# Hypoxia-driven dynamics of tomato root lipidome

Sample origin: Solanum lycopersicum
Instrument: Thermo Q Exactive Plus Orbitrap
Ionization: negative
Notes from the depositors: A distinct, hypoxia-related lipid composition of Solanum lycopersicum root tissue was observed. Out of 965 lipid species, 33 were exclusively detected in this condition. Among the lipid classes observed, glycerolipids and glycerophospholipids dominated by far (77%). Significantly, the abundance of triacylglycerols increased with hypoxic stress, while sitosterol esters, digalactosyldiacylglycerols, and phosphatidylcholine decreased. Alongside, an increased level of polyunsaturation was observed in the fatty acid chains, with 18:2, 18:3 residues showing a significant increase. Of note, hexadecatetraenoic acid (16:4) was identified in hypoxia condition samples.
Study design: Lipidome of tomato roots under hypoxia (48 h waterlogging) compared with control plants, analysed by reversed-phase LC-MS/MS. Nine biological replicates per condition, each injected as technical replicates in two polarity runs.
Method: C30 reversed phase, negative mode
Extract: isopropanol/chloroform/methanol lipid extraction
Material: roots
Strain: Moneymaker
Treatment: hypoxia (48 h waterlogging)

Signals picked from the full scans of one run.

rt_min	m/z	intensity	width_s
12.86	726.5504	3.2e5	11
12.86	814.5603	1.9e5	11
12.86	762.5306	1.1e5	12
12.86	112.9800	1.0e5	15
12.89	859.5341	3.9e5	14
12.89	767.5315	2.7e5	11
12.91	497.3461	8.4e4	9
12.93	145.9224	4.4e5	42
12.93	429.3585	1.2e5	13
12.93	158.9677	5.7e4	21
12.93	597.1887	5.6e4	10
12.93	226.9780	5.0e4	13
12.96	117.9273	4.8e5	23
12.96	100.9245	1.9e5	29
12.96	160.9173	6.5e4	19
12.96	173.9253	6.2e4	19
12.96	158.9814	5.9e4	7
12.96	341.8574	5.8e4	13
12.96	342.8552	5.3e4	16
12.98	212.9103	3.6e5	10
12.98	258.9007	2.9e5	9
12.98	951.2341	2.3e5	10
12.98	200.8582	1.6e5	7
12.98	643.1783	1.1e5	7
12.98	135.8935	7.9e4	9
12.98	483.2783	7.3e4	7
12.98	259.9007	7.2e4	7
12.98	212.8490	5.9e4	7
12.98	209.8493	5.8e4	7
12.98	336.8555	5.4e4	6
13.01	136.8904	2.2e5	9
13.01	157.8999	5.2e4	10
13.05	604.4948	1.0e5	10
13.05	838.4339	8.4e4	16
13.05	112.9977	7.3e4	12
13.08	888.4397	7.9e4	16
13.08	886.4381	6.5e4	16
13.08	772.5132	5.7e4	10
13.10	707.4865	1.5e5	9
13.10	561.5229	1.4e5	8
13.10	738.4529	1.2e5	13
13.10	830.5697	8.8e4	18
13.10	577.4470	5.9e4	9
13.16	760.5574	2.2e5	12
13.16	831.5301	1.8e5	9
13.16	887.4383	1.2e5	16
13.16	737.8718	5.6e4	7
13.17	845.4278	1.7e5	16
13.17	184.6283	5.3e4	13
13.18	852.5748	9.5e4	13
13.18	719.4865	5.2e4	9
13.22	598.5053	4.6e5	10
13.22	112.9977	7.7e4	8
13.25	767.5305	1.0e5	12
13.25	781.6318	7.6e4	7
13.25	384.2627	6.7e4	57
13.25	597.4930	6.4e4	11
13.25	822.5664	6.1e4	12
13.27	666.4924	1.1e5	6
13.30	802.5604	6.2e4	8
13.32	756.5184	2.2e5	12
13.32	596.4897	1.5e5	13
13.32	112.9456	9.1e4	11
13.32	710.4653	7.5e4	9
13.35	664.4772	1.2e5	9
13.35	768.5180	8.6e4	12
13.38	771.5181	2.0e5	14
13.38	707.4869	1.6e5	13
13.38	726.5080	7.7e4	11
13.38	688.4925	6.8e4	17
13.43	835.5580	1.4e5	12
13.43	111.0074	5.9e4	205
13.45	824.5482	8.9e4	10
13.45	112.9976	6.4e4	9
13.47	859.5340	4.3e5	12
13.47	756.5631	2.8e5	10
13.47	870.5395	7.1e4	9
13.50	776.5448	3.5e5	15
13.50	158.9674	5.5e4	12
13.52	798.5288	1.7e5	11
13.52	680.4875	7.7e4	11
13.52	134.0459	6.2e4	52
13.55	639.4476	1.8e5	11
13.55	112.9800	1.8e5	30
13.55	112.9448	1.5e5	14
13.55	158.9087	6.1e4	12
13.58	683.4657	3.3e5	22
13.58	158.9674	8.7e4	14
13.58	102.9305	8.0e4	28
13.58	873.5493	7.3e4	13
13.58	158.9898	5.1e4	30
13.60	772.5134	3.8e5	13
13.60	786.5735	2.3e5	13
13.60	340.2362	2.0e5	73
13.60	160.9173	1.4e5	18
13.60	781.5473	1.2e5	11
13.60	136.8904	9.1e4	20
13.60	709.4814	8.4e4	27
13.60	158.9812	7.9e4	21
13.60	623.4527	7.4e4	6
13.60	900.5504	6.5e4	10
13.60	484.2497	6.3e4	8
13.60	840.4710	5.5e4	10
13.60	439.2521	5.3e4	6
13.63	739.5404	2.4e5	11
13.63	113.0230	2.2e5	8
13.63	231.9313	2.1e5	44
13.63	101.9226	7.6e4	31
13.63	115.9149	7.3e4	20
13.63	159.0398	7.2e4	10
13.63	115.9604	6.6e4	20
13.63	193.0862	6.0e4	32
13.66	793.5143	2.0e5	13
13.66	160.8916	9.2e4	37
13.66	999.6256	8.9e4	11
13.66	437.2056	8.2e4	21
13.66	112.9975	7.1e4	11
13.66	101.9400	6.9e4	36
13.66	115.9593	6.7e4	11
13.66	116.9221	4.9e4	18
13.69	133.9223	4.6e5	24
13.69	114.9327	3.4e5	24
13.69	101.9323	3.4e5	24
13.69	784.5133	3.0e5	11
13.69	764.5232	2.8e5	11
13.69	222.8777	2.6e5	49
13.69	130.9277	2.1e5	22
13.69	131.9143	2.1e5	21
13.69	112.9802	1.8e5	22
13.69	112.9810	1.6e5	15
13.69	173.9253	1.4e5	27
13.69	653.5113	1.2e5	11
13.69	134.9205	1.2e5	21
13.69	218.8774	1.0e5	46
13.69	224.8798	1.0e5	48
13.69	221.8783	9.8e4	48
13.69	118.9351	8.6e4	24
13.69	213.9102	8.1e4	21
13.69	336.8555	7.5e4	16
13.69	564.4634	7.4e4	11
13.69	551.1985	7.1e4	19
13.69	256.9062	5.8e4	18
13.69	176.9123	5.4e4	11
13.69	112.9907	5.1e4	23
13.71	258.9007	4.9e5	18
13.71	189.9203	4.3e5	24
13.71	142.9278	3.2e5	24
13.71	145.9300	3.2e5	21
13.71	200.8582	2.6e5	16
13.71	100.9245	2.5e5	19
13.71	226.9780	1.8e5	20
13.71	220.8769	1.8e5	48
13.71	219.8781	1.5e5	49
13.71	216.8791	1.5e5	48
13.71	303.8984	1.2e5	16
13.71	342.8549	1.2e5	20
13.71	259.9006	1.2e5	16
13.71	128.9273	1.2e5	16
13.71	162.8924	1.1e5	33
13.71	341.8571	1.0e5	21
13.71	199.8503	9.9e4	16
13.71	159.8928	8.1e4	31
13.71	115.8790	7.4e4	21
13.71	158.9099	7.3e4	20
13.71	184.8889	7.1e4	42
13.71	158.9687	6.8e4	11
13.71	160.9344	6.8e4	16
13.71	407.1687	6.7e4	20
13.71	146.9379	6.3e4	11
13.71	333.8560	5.9e4	16
13.71	210.9158	5.7e4	10
13.71	261.9140	5.6e4	20
13.71	161.8929	5.5e4	16
13.71	340.8595	5.1e4	18
13.74	597.1885	1.4e5	19
13.74	206.9721	8.5e4	22
13.74	721.5029	7.0e4	15
13.74	201.8584	6.5e4	16
13.74	160.9900	5.4e4	22
13.77	113.0229	2.2e5	10
13.77	643.1783	1.9e5	20
13.77	819.5302	7.7e4	11
13.77	180.9725	7.0e4	27
13.77	115.9237	6.8e4	10
13.77	334.8548	5.9e4	18
13.77	190.9204	5.4e4	26
13.79	127.0387	1.1e5	21
13.79	181.0861	9.7e4	92
13.82	761.5248	2.4e5	15
13.82	774.5727	1.0e5	14
13.82	112.9977	6.8e4	17
13.82	248.9603	5.7e4	11
13.85	145.0494	3.5e5	62
13.86	764.5452	3.2e5	11
13.92	742.5385	1.2e5	9
13.93	952.4907	6.6e4	16
13.96	756.5183	1.9e5	12
13.96	806.5720	1.2e5	12
13.97	802.6391	1.3e5	13
13.97	870.5483	6.0e4	12
13.97	801.8223	5.5e4	14
13.97	802.6609	5.3e4	11
13.98	803.3083	5.8e4	9
13.99	792.5322	6.0e4	17
13.99	106.8473	5.5e4	4
14.00	951.4899	1.0e5	16
14.00	950.4900	5.8e4	16
14.00	801.8339	5.2e4	9
14.03	771.5164	5.9e4	5
14.08	891.5448	2.0e5	7
14.08	106.8475	1.4e5	9
14.08	767.5307	7.6e4	9
14.08	612.5209	5.6e4	10
14.11	116.9195	3.9e5	13
14.11	797.5420	1.0e5	11
14.11	106.9590	7.7e4	6
14.14	673.4721	1.4e5	25
14.14	753.5256	6.2e4	10
14.16	112.9977	6.6e4	14
14.16	743.4868	5.4e4	13
14.18	840.5761	8.5e4	13
14.18	768.5572	5.3e4	15
14.21	582.5106	1.2e5	10
14.22	565.5097	1.5e5	13
14.24	397.3686	4.2e5	13
14.24	529.5310	1.8e5	12
14.24	592.5287	8.5e4	15
14.24	977.5054	5.1e4	16
14.27	600.5211	2.3e5	10
14.27	642.5199	2.0e5	13
14.27	668.5089	8.7e4	9
14.30	987.6259	3.2e5	12
14.30	717.4716	2.0e5	24
14.30	812.5450	1.7e5	13
14.33	786.5735	2.0e5	9
14.33	173.9253	8.6e4	12
14.33	101.9400	5.4e4	15
14.35	117.9273	5.0e5	19
14.35	117.9350	4.9e5	25
14.35	189.9203	2.9e5	16
14.35	697.4815	2.9e5	14
14.35	117.9177	2.1e5	25
14.35	101.9323	1.9e5	27
14.35	861.5497	1.7e5	14
14.35	580.4945	1.7e5	10
14.35	112.9800	1.6e5	26
14.35	695.4659	1.4e5	26
14.35	226.9780	1.1e5	10
14.35	131.9143	1.0e5	21
14.35	342.8550	9.7e4	8
14.35	127.0387	9.3e4	44
14.35	113.0240	8.5e4	11
14.35	341.8572	7.4e4	12
14.35	437.2057	7.4e4	11
14.35	134.9205	7.1e4	15
14.35	648.4816	7.0e4	8
14.35	551.1986	7.0e4	12
14.35	639.4477	6.9e4	9
14.35	206.9720	6.8e4	14
14.35	102.9305	5.7e4	15
14.35	159.8928	5.2e4	23
14.35	158.9811	4.9e4	12
14.38	145.9224	4.2e5	25
14.38	212.9102	4.1e5	12
14.38	133.9223	2.8e5	27
14.38	160.9728	2.4e5	28
14.38	114.9327	2.1e5	13
14.38	142.9278	1.9e5	27
14.38	130.9277	1.3e5	26
14.38	258.9007	1.2e5	10
14.38	807.5296	1.1e5	12
14.38	643.1785	1.0e5	8
14.38	597.1886	8.4e4	8
14.38	162.8923	8.3e4	24
14.38	112.9976	8.0e4	12
14.38	118.9351	6.6e4	20
14.38	200.8581	6.1e4	6
14.38	598.1908	5.9e4	6
14.38	160.9173	5.7e4	19
14.38	184.8889	5.7e4	8
14.38	158.9676	5.7e4	23
14.38	694.4732	5.4e4	6
14.38	180.9725	5.1e4	13
14.38	101.9226	4.9e4	17
14.41	113.0229	1.6e5	33
14.41	676.4928	1.1e5	13
14.41	796.5984	9.5e4	13
14.43	455.3743	6.1e4	11
14.46	598.5050	9.2e4	11
14.48	782.4960	5.9e4	15
14.51	713.9010	6.0e4	5
14.53	134.8934	2.1e5	20
14.53	863.4375	1.3e5	16
14.53	224.8798	8.6e4	25
14.55	814.4337	1.9e5	12
14.55	112.9447	6.3e4	7
14.55	160.8916	5.5e4	22
14.56	145.0494	5.1e5	60
14.56	131.0337	4.8e5	5
14.56	117.0179	3.7e5	21
14.56	145.9300	2.0e5	8
14.56	854.5919	1.9e5	13
14.56	221.8782	9.1e4	22
14.56	781.5727	8.4e4	10
14.56	218.8774	8.2e4	24
14.56	128.9272	7.9e4	23
14.56	136.8904	6.9e4	21
14.56	845.5461	5.6e4	6
14.56	174.0843	5.1e4	29
14.58	222.8777	2.0e5	28
14.58	713.8750	8.0e4	7
14.58	187.8879	6.9e4	22
14.58	178.6283	6.6e4	12
14.58	188.8869	6.3e4	24
14.59	216.8791	1.3e5	25
14.59	862.4392	8.4e4	14
14.59	798.5655	7.1e4	10
14.61	117.9273	3.1e5	11
14.61	815.4355	1.2e5	10
14.61	714.5608	9.5e4	12
14.62	715.1231	9.2e4	6
14.62	165.0398	5.0e4	15
14.66	112.9461	6.1e4	6
14.68	778.5607	1.3e5	8
14.73	819.5853	3.0e5	11
14.75	773.5340	4.0e5	13
14.76	965.5054	7.3e4	11
14.77	756.5506	5.7e4	6
14.78	702.5080	1.5e5	12
14.83	800.5450	4.0e5	14
14.85	127.0387	9.2e4	13
14.88	108.4049	5.1e4	7
14.89	566.4789	4.4e5	11
14.89	854.5918	7.8e4	11
14.89	811.5582	5.2e4	10
14.89	112.9975	5.1e4	11
14.89	894.6226	5.1e4	15
14.92	248.9602	6.8e4	20
14.94	849.5498	4.3e5	10
14.94	987.6263	2.5e5	9
14.97	804.5761	1.2e5	14
14.99	158.9673	5.7e4	11
15.01	145.0494	4.7e5	38
15.01	112.9799	1.5e5	18
15.01	112.9976	8.0e4	10
15.01	176.9124	6.3e4	10
15.01	111.0073	5.7e4	30
15.03	708.5458	1.9e5	10
15.03	112.9447	1.5e5	19
15.03	193.9307	5.0e4	20
15.06	786.5292	4.8e5	12
15.06	443.3531	2.4e5	10
15.06	341.8572	1.1e5	20
15.06	127.0387	8.6e4	9
15.06	614.5362	7.5e4	12
15.06	731.4874	7.3e4	21
15.06	158.9085	5.4e4	33
15.09	837.5735	1.9e5	9
15.09	342.8550	1.3e5	20
15.09	697.4816	1.1e5	25
15.09	682.5241	7.1e4	12
15.12	685.4814	4.9e5	22
15.12	407.1688	7.1e4	16
15.12	711.4973	6.8e4	13
15.12	669.4503	5.1e4	16
15.14	114.9327	3.2e5	18
15.14	113.0231	2.5e5	13
15.14	112.9802	1.6e5	28
15.14	799.5579	1.2e5	10
15.14	127.0387	9.6e4	34
15.14	695.4657	8.1e4	23
15.14	259.9006	8.0e4	16
15.14	101.9400	7.9e4	22
15.14	159.0390	7.3e4	21
15.14	583.1362	5.7e4	11
15.14	343.8526	5.2e4	14
15.14	261.9141	5.1e4	21
15.14	340.8596	5.0e4	24
15.17	258.9007	3.5e5	13
15.17	118.9228	3.1e5	16
15.17	200.8582	2.4e5	13
15.17	226.9781	2.1e5	13
15.17	118.9255	1.9e5	20
15.17	437.2057	1.1e5	11
15.17	551.1987	1.0e5	25
15.17	134.9205	8.6e4	41
15.17	199.8504	8.6e4	13
15.17	303.8984	8.0e4	11
15.17	158.9678	7.9e4	17
15.17	180.9725	7.9e4	20
15.17	160.9344	7.7e4	16
15.17	158.9679	7.7e4	29
15.17	594.5106	5.1e4	11
15.20	643.1784	2.0e5	17
15.20	597.1886	1.8e5	20
15.20	160.9173	1.1e5	19
15.20	101.9227	9.0e4	20
15.20	213.9101	8.3e4	20
15.20	102.9305	6.9e4	22
15.20	115.9234	6.5e4	15
